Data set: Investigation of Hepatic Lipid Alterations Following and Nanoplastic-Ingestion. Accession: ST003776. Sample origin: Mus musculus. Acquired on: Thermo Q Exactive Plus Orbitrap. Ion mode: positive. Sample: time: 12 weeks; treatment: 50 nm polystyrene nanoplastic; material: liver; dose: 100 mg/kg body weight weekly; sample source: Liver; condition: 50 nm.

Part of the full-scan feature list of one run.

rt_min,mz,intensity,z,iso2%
11.02,405.2282,2.9e4,-,-
11.02,380.2428,2.8e4,-,-
11.02,418.3523,2.6e4,-,-
11.02,390.7324,2.6e4,-,-
11.03,418.2211,6.4e4,-,-
11.03,426.3576,3.2e4,-,-
11.03,409.2937,1.3e4,-,-
11.04,409.2566,3.4e4,-,-
11.04,424.3420,3.1e4,-,-
11.04,421.2345,1.7e4,-,-
11.04,421.3298,1.3e4,-,-
11.04,420.2691,5.7e4,2,-
11.04,426.3058,4.3e4,-,-
11.04,424.1658,3.3e4,-,-
11.04,412.2902,3.0e4,-,-
11.04,418.2434,1.8e4,-,-
11.04,407.3366,1.7e4,-,-
11.04,427.2810,1.4e4,-,-
11.05,421.7607,4.3e4,-,-
11.05,416.2662,3.7e4,-,-
11.05,408.3682,1.8e4,-,-
11.05,422.3259,1.1e4,-,-
11.06,400.2696,4.0e4,-,-
11.06,428.2064,3.5e4,-,-
11.06,430.3523,3.0e4,-,-
11.06,428.3367,3.0e4,-,-
11.06,425.1781,1.8e4,-,-
11.06,405.2624,1.5e4,-,-
11.06,417.2525,1.2e4,-,-
11.07,398.2022,3.7e4,-,-
11.07,395.2145,3.2e4,-,-
11.07,409.3310,2.9e4,-,-
11.07,381.1677,2.9e4,-,-
11.07,408.2442,2.8e4,-,-
11.07,413.3775,1.6e4,-,-
11.07,382.2950,1.4e4,-,-
11.07,385.2935,1.4e4,-,-
11.07,395.3880,1.4e4,-,-
11.08,412.2257,9.2e4,1,-
11.08,412.3051,2.9e4,-,-
11.08,420.2515,2.5e4,-,-
11.08,401.7636,1.6e4,-,-
11.08,417.1518,1.5e4,-,-
11.09,412.2707,1.4e4,-,-
11.09,383.1838,1.1e4,-,-
11.10,386.3627,5.2e4,-,-
11.10,389.1266,4.2e4,-,-
11.10,405.2997,2.9e4,-,-
11.10,393.1093,1.7e4,-,-
11.10,399.1867,1.5e4,-,-
11.10,397.1625,1.4e4,-,-
11.10,400.9845,1.3e4,-,-
11.10,383.4440,9.8e3,-,-
11.11,391.1937,5.4e4,-,-
11.11,414.3575,4.1e4,-,-
11.11,430.3161,2.9e4,-,-
11.11,396.1710,2.7e4,-,-
11.11,389.1114,2.6e4,-,-
11.11,405.3725,1.5e4,-,-
11.11,422.7613,1.5e4,-,-
11.11,421.2713,1.3e4,-,-
11.11,381.2400,5.5e4,-,-
11.11,397.2428,3.9e4,-,-
11.11,393.3721,3.7e4,-,-
11.11,411.2737,3.7e4,-,-
11.11,394.2586,2.8e4,-,-
11.11,409.4037,1.7e4,-,-
11.11,385.3466,1.5e4,-,-
11.11,381.2316,1.5e4,-,-
11.12,416.2661,5.1e4,-,-
11.12,428.2126,3.4e4,-,-
11.12,417.2269,3.0e4,-,-
11.12,407.4245,9.5e3,-,-
11.13,392.2144,4.5e4,-,-
11.13,390.2115,3.5e4,-,-
11.13,390.1751,1.4e4,-,-
11.13,429.1463,1.3e4,-,-
11.13,420.2952,1.3e4,-,-
11.14,380.3369,3.4e4,-,-
11.14,422.2898,1.6e4,-,-
11.14,382.2630,1.2e4,-,-
11.15,388.3324,5.6e4,-,-
11.17,387.6976,4.1e4,-,-
11.17,427.3891,3.0e4,-,-
11.17,393.2396,3.0e4,-,-
11.18,391.2613,5.3e4,-,-
11.18,396.2226,4.6e4,-,-
